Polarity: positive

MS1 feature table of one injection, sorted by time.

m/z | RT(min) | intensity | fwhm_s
440.432 | 15.33 | 1.3e1 | 4
223.992 | 15.34 | 4.6e1 | 26
606.598 | 15.34 | 4.2e1 | 22
553.555 | 15.34 | 2.8e1 | 4
380.347 | 15.34 | 1.9e1 | 6
284.920 | 15.35 | 4.2e1 | 6
577.558 | 15.35 | 3.3e1 | 8
481.322 | 15.35 | 2.8e1 | 2
286.916 | 15.35 | 2.5e1 | 8
622.625 | 15.36 | 4.6e1 | 3
512.525 | 15.36 | 3.4e1 | 7
570.481 | 15.36 | 2.1e1 | 5
495.478 | 15.36 | 1.8e1 | 9
140.959 | 15.36 | 1.6e1 | 5
436.367 | 15.36 | 1.4e1 | 4
928.257 | 15.36 | 1.3e1 | 4
746.767 | 15.36 | 1.2e1 | 7
579.577 | 15.37 | 3.1e1 | 7
598.517 | 15.37 | 2.3e1 | 5
124.968 | 15.37 | 1.6e1 | 3
638.666 | 15.37 | 3.9e1 | 12
610.635 | 15.37 | 3.7e1 | 5
498.506 | 15.37 | 2.9e1 | 8
698.662 | 15.37 | 1.7e1 | 4
167.989 | 15.37 | 1.6e1 | 6
423.347 | 15.37 | 1.3e1 | 3
669.603 | 15.37 | 1.1e1 | 4
729.678 | 15.37 | 1.1e1 | 4
215.891 | 15.37 | 1.1e1 | 6
102.093 | 15.37 | 8.1e0 | 7
633.613 | 15.38 | 2.9e1 | 4
100.958 | 15.38 | 2.9e1 | 12
465.270 | 15.38 | 2.4e1 | 4
527.542 | 15.38 | 2.1e1 | 6
113.967 | 15.38 | 1.8e1 | 8
500.525 | 15.38 | 1.0e1 | 5
545.494 | 15.39 | 1.5e1 | 8
571.498 | 15.39 | 1.0e1 | 5
112.089 | 15.39 | 9.1e0 | 5
284.915 | 15.40 | 5.3e1 | 4
554.566 | 15.40 | 5.2e1 | 9
596.618 | 15.40 | 4.6e1 | 7
650.665 | 15.40 | 4.2e1 | 7
644.610 | 15.40 | 3.5e1 | 5
662.658 | 15.40 | 3.2e1 | 8
537.535 | 15.40 | 2.9e1 | 4
676.676 | 15.40 | 2.8e1 | 5
494.814 | 15.40 | 1.4e1 | 4
540.552 | 15.41 | 4.3e1 | 7
672.649 | 15.41 | 3.4e1 | 4
600.547 | 15.41 | 2.4e1 | 5
661.657 | 15.41 | 2.2e1 | 3
562.534 | 15.42 | 5.5e1 | 7
510.506 | 15.42 | 4.7e1 | 8
616.580 | 15.42 | 3.7e1 | 10
528.539 | 15.42 | 2.0e1 | 5
110.019 | 15.42 | 2.0e1 | 17
499.518 | 15.42 | 1.5e1 | 4
726.694 | 15.42 | 1.1e1 | 8
507.273 | 15.42 | 5.0e1 | 9
628.582 | 15.42 | 2.9e1 | 5
637.647 | 15.42 | 2.6e1 | 5
468.458 | 15.42 | 2.3e1 | 4
651.664 | 15.42 | 1.8e1 | 4
559.521 | 15.42 | 1.5e1 | 4
424.377 | 15.42 | 1.2e1 | 5
115.968 | 15.43 | 5.2e1 | 10
551.541 | 15.43 | 3.8e1 | 8
658.638 | 15.43 | 3.3e1 | 5
539.546 | 15.43 | 2.7e1 | 4
643.609 | 15.43 | 1.9e1 | 6
102.131 | 15.43 | 1.6e1 | 8
136.024 | 15.43 | 1.5e1 | 12
156.991 | 15.43 | 1.4e1 | 14
608.606 | 15.44 | 5.3e1 | 7
588.561 | 15.44 | 3.8e1 | 4
593.579 | 15.44 | 3.5e1 | 5
581.585 | 15.44 | 3.0e1 | 4
103.957 | 15.44 | 2.6e1 | 7
927.257 | 15.44 | 2.5e1 | 5
670.624 | 15.44 | 2.3e1 | 8
101.967 | 15.44 | 1.2e1 | 15
112.976 | 15.44 | 7.2e0 | 5
604.406 | 15.45 | 1.9e1 | 3
701.689 | 15.45 | 1.5e1 | 8
102.511 | 15.45 | 1.4e1 | 10
113.968 | 15.45 | 1.3e1 | 8
646.617 | 15.46 | 4.6e1 | 4
146.985 | 15.46 | 3.1e1 | 17
563.545 | 15.46 | 3.1e1 | 4
494.464 | 15.46 | 2.8e1 | 9
100.962 | 15.46 | 2.8e1 | 8
401.296 | 15.46 | 2.0e1 | 3
615.575 | 15.46 | 1.7e1 | 6
438.388 | 15.46 | 1.1e1 | 5
505.483 | 15.46 | 1.1e1 | 4
186.987 | 15.47 | 5.9e1 | 2
630.607 | 15.47 | 3.2e1 | 12
663.673 | 15.47 | 2.4e1 | 5
718.737 | 15.47 | 1.5e1 | 9
140.963 | 15.47 | 1.3e1 | 2
518.476 | 15.48 | 2.3e1 | 7
715.208 | 15.48 | 1.6e1 | 2
698.672 | 15.48 | 1.4e1 | 5
137.970 | 15.48 | 1.3e1 | 9
124.968 | 15.48 | 1.0e1 | 4
592.578 | 15.48 | 5.6e1 | 5
540.560 | 15.48 | 5.5e1 | 6
634.639 | 15.48 | 5.5e1 | 6
115.966 | 15.48 | 4.7e1 | 11
245.882 | 15.48 | 4.5e1 | 4
496.492 | 15.48 | 4.4e1 | 8
706.732 | 15.48 | 2.3e1 | 6
599.527 | 15.48 | 1.3e1 | 5
574.544 | 15.49 | 4.8e1 | 4
624.648 | 15.49 | 4.2e1 | 4
664.671 | 15.49 | 3.8e1 | 5
647.624 | 15.49 | 2.8e1 | 5
607.596 | 15.49 | 2.8e1 | 5
633.619 | 15.49 | 2.7e1 | 7
627.548 | 15.49 | 1.1e1 | 3
562.542 | 15.50 | 5.4e1 | 9
517.434 | 15.50 | 1.4e1 | 6
588.554 | 15.51 | 4.7e1 | 5
596.613 | 15.51 | 4.3e1 | 5
494.478 | 15.51 | 3.3e1 | 5
675.660 | 15.51 | 2.0e1 | 8
712.663 | 15.51 | 1.4e1 | 7
105.961 | 15.51 | 1.1e1 | 3
523.268 | 15.51 | 1.0e1 | 4
606.606 | 15.52 | 5.7e1 | 4
548.527 | 15.52 | 5.5e1 | 6
526.536 | 15.52 | 5.4e1 | 14
590.565 | 15.52 | 5.4e1 | 3
495.472 | 15.52 | 1.5e1 | 3
102.507 | 15.52 | 1.3e1 | 8
186.984 | 15.53 | 5.2e1 | 4
507.281 | 15.53 | 4.5e1 | 4
551.537 | 15.53 | 3.8e1 | 5
631.592 | 15.53 | 2.9e1 | 7
637.632 | 15.53 | 2.8e1 | 5
549.516 | 15.53 | 2.4e1 | 8
338.347 | 15.53 | 5.0e1 | 9
507.274 | 15.53 | 4.5e1 | 15
660.650 | 15.53 | 3.6e1 | 10
541.561 | 15.53 | 2.2e1 | 3
573.500 | 15.53 | 2.1e1 | 5
480.457 | 15.53 | 2.0e1 | 6
927.244 | 15.53 | 1.7e1 | 3
457.346 | 15.53 | 1.5e1 | 3
594.594 | 15.54 | 6.1e1 | 7
646.637 | 15.54 | 4.7e1 | 9
650.657 | 15.54 | 4.4e1 | 5
245.886 | 15.54 | 4.1e1 | 2
539.541 | 15.54 | 3.1e1 | 3
686.666 | 15.54 | 2.4e1 | 7
665.684 | 15.54 | 2.1e1 | 6
481.440 | 15.54 | 1.4e1 | 6
478.441 | 15.54 | 1.3e1 | 6
648.644 | 15.55 | 5.4e1 | 18
510.513 | 15.55 | 4.5e1 | 4
569.580 | 15.55 | 2.8e1 | 4
603.573 | 15.55 | 2.7e1 | 6
651.676 | 15.55 | 2.3e1 | 5
113.520 | 15.55 | 1.3e1 | 7
551.550 | 15.56 | 3.9e1 | 5
638.645 | 15.56 | 3.9e1 | 4
656.597 | 15.56 | 2.7e1 | 5
704.704 | 15.56 | 2.3e1 | 8
399.315 | 15.56 | 1.9e1 | 7
685.682 | 15.56 | 1.2e1 | 5
610.627 | 15.57 | 5.8e1 | 3
284.918 | 15.57 | 3.8e1 | 22
506.477 | 15.57 | 2.6e1 | 5
443.331 | 15.57 | 2.5e1 | 6
681.650 | 15.57 | 1.8e1 | 4
522.505 | 15.58 | 4.9e1 | 7
616.587 | 15.58 | 4.5e1 | 2
581.589 | 15.58 | 3.4e1 | 4
654.611 | 15.58 | 2.5e1 | 8
100.958 | 15.58 | 2.2e1 | 4
679.696 | 15.58 | 2.0e1 | 6
492.467 | 15.58 | 1.8e1 | 5
470.486 | 15.58 | 1.5e1 | 4
719.709 | 15.58 | 9.1e0 | 3
534.505 | 15.59 | 4.4e1 | 7
520.497 | 15.59 | 4.1e1 | 6
589.556 | 15.59 | 3.3e1 | 17
688.667 | 15.59 | 3.1e1 | 5
691.703 | 15.59 | 1.7e1 | 5
124.966 | 15.59 | 1.1e1 | 5
336.310 | 15.59 | 9.4e0 | 5
632.619 | 15.59 | 5.8e1 | 2
565.561 | 15.59 | 4.8e1 | 7
591.578 | 15.59 | 4.1e1 | 6
673.641 | 15.59 | 2.8e1 | 6
597.612 | 15.59 | 2.7e1 | 8
661.636 | 15.59 | 2.6e1 | 4
624.637 | 15.60 | 4.8e1 | 9
512.522 | 15.60 | 4.5e1 | 15
